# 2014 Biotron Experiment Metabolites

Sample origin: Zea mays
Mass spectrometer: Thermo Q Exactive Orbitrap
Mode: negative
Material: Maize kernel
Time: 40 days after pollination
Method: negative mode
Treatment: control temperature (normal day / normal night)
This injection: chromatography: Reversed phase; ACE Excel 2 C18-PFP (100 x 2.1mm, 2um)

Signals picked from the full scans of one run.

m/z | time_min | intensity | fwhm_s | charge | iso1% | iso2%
757.261 | 0.86 | 1.2e5 | 2 | - | - | -
477.145 | 0.86 | 3.1e5 | 2 | - | - | -
355.088 | 0.86 | 1.7e5 | 3 | - | - | -
428.141 | 0.86 | 1.3e5 | 3 | - | - | -
697.204 | 0.86 | 1.3e5 | 2 | - | - | -
587.159 | 0.86 | 1.2e5 | 2 | - | - | -
441.092 | 0.86 | 1.2e5 | 9 | - | - | -
159.030 | 0.86 | 1.2e5 | 3 | - | - | -
165.077 | 0.86 | 9.8e4 | 3 | - | - | -
533.136 | 0.86 | 9.7e4 | 2 | - | - | -
387.905 | 0.87 | 3.0e5 | 2 | - | - | -
578.194 | 0.87 | 2.9e5 | 2 | - | - | -
415.110 | 0.87 | 2.7e5 | 2 | - | - | -
711.219 | 0.87 | 2.6e5 | 3 | - | - | -
386.319 | 0.87 | 2.0e5 | 3 | - | - | -
732.208 | 0.87 | 1.9e5 | 2 | 2 | 105 | -
99.008 | 0.87 | 1.8e5 | 42 | - | - | -
565.047 | 0.87 | 1.8e5 | 3 | - | - | -
669.208 | 0.87 | 1.8e5 | 2 | - | - | -
233.114 | 0.87 | 1.7e5 | 2 | - | - | -
501.194 | 0.87 | 1.5e5 | 2 | - | - | -
203.020 | 0.87 | 1.5e5 | 3 | - | - | -
219.014 | 0.87 | 1.4e5 | 9 | - | - | -
205.046 | 0.87 | 7.3e4 | 3 | - | - | -
177.034 | 0.87 | 6.8e4 | 3 | - | - | -
114.056 | 0.87 | 5.1e4 | 2 | - | - | -
388.097 | 0.87 | 2.8e5 | 3 | - | - | -
771.241 | 0.87 | 2.8e5 | 2 | - | - | -
653.214 | 0.87 | 2.6e5 | 2 | - | - | -
203.104 | 0.87 | 2.4e5 | 3 | - | - | -
686.213 | 0.87 | 2.3e5 | 3 | - | - | -
515.209 | 0.87 | 2.3e5 | 2 | - | - | -
371.119 | 0.87 | 2.0e5 | 3 | - | - | -
575.231 | 0.87 | 1.7e5 | 2 | - | - | -
813.233 | 0.87 | 1.5e5 | 3 | - | - | -
163.025 | 0.87 | 1.4e5 | 3 | - | - | -
522.151 | 0.87 | 9.5e4 | 2 | - | - | -
478.154 | 0.87 | 5.8e4 | 2 | - | - | -
129.019 | 0.88 | 2.8e5 | 5 | - | - | -
205.035 | 0.88 | 1.5e5 | 3 | - | - | -
866.279 | 0.88 | 1.5e5 | 2 | - | - | -
665.215 | 0.88 | 1.5e5 | 2 | - | - | -
147.030 | 0.88 | 1.4e5 | 2 | - | - | -
202.072 | 0.88 | 1.3e5 | 2 | - | - | -
145.014 | 0.88 | 1.3e5 | 3 | - | - | -
142.051 | 0.88 | 1.2e5 | 1 | - | - | -
351.057 | 0.88 | 1.1e5 | 2 | - | - | -
151.007 | 0.88 | 1.0e5 | 2 | - | - | -
166.018 | 0.88 | 5.7e4 | 2 | - | - | -
615.224 | 0.88 | 5.1e4 | 3 | - | - | -
90.757 | 0.88 | 4.1e4 | 3 | - | - | -
333.096 | 0.88 | 2.5e5 | 2 | - | - | -
486.146 | 0.88 | 1.8e5 | 3 | - | - | -
92.007 | 0.88 | 1.5e5 | 127 | - | - | -
142.998 | 0.88 | 1.5e5 | 3 | - | - | -
405.107 | 0.88 | 1.3e5 | 3 | - | - | -
319.080 | 0.88 | 1.0e5 | 3 | - | - | -
489.146 | 0.88 | 5.5e4 | 3 | - | - | -
335.093 | 0.88 | 4.9e4 | 3 | - | - | -
881.255 | 0.89 | 3.0e5 | 3 | 1 | 40 | 40
177.040 | 0.89 | 2.2e5 | 20 | - | - | -
722.202 | 0.89 | 1.7e5 | 4 | - | - | -
411.126 | 0.89 | 1.6e5 | 7 | - | - | -
815.269 | 0.89 | 1.5e5 | 2 | - | - | -
445.119 | 0.89 | 1.4e5 | 3 | - | - | -
128.010 | 0.89 | 1.2e5 | 5 | - | - | -
903.268 | 0.89 | 1.1e5 | 1 | - | - | -
403.144 | 0.89 | 9.8e4 | 2 | - | - | -
82.971 | 0.89 | 4.8e4 | 4 | - | - | -
88.988 | 0.89 | 2.9e5 | 1 | - | - | -
618.158 | 0.89 | 2.8e5 | 3 | - | - | -
453.102 | 0.89 | 1.3e5 | 3 | - | - | -
636.198 | 0.89 | 1.3e5 | 3 | - | - | -
913.266 | 0.89 | 1.2e5 | 2 | - | - | -
943.252 | 0.89 | 9.6e4 | 3 | - | - | -
110.025 | 0.89 | 6.5e4 | 3 | - | - | -
602.142 | 0.90 | 1.4e5 | 4 | - | - | -
623.100 | 0.90 | 1.2e5 | 3 | - | - | -
298.122 | 0.90 | 1.0e5 | 3 | - | - | -
975.244 | 0.90 | 9.5e4 | 2 | - | - | -
426.022 | 0.90 | 8.8e4 | 3 | - | - | -
509.128 | 0.90 | 8.2e4 | 2 | - | - | -
701.115 | 0.90 | 7.8e4 | 4 | - | - | -
929.238 | 0.90 | 7.1e4 | 4 | - | - | -
665.144 | 0.90 | 6.1e4 | 4 | - | - | -
123.020 | 0.90 | 5.8e4 | 3 | - | - | -
475.167 | 0.90 | 3.7e4 | 5 | - | - | -
797.217 | 0.91 | 2.6e5 | 11 | 1 | 36 | -
425.071 | 0.91 | 2.0e5 | 3 | 1 | 19 | -
555.037 | 0.91 | 2.0e5 | 3 | 1 | 24 | -
803.161 | 0.91 | 1.0e5 | 2 | - | - | -
144.030 | 0.91 | 9.5e4 | 6 | - | - | -
241.093 | 0.91 | 8.4e4 | 6 | - | - | -
228.064 | 0.91 | 6.8e4 | 3 | - | - | -
805.162 | 0.91 | 6.2e4 | 3 | - | - | -
541.063 | 0.91 | 5.4e4 | 1 | - | - | -
897.151 | 0.91 | 4.8e4 | 2 | - | - | -
517.071 | 0.91 | 2.6e5 | 17 | - | - | -
523.049 | 0.91 | 2.5e5 | 4 | - | - | -
158.978 | 0.91 | 1.4e5 | 4 | - | - | -
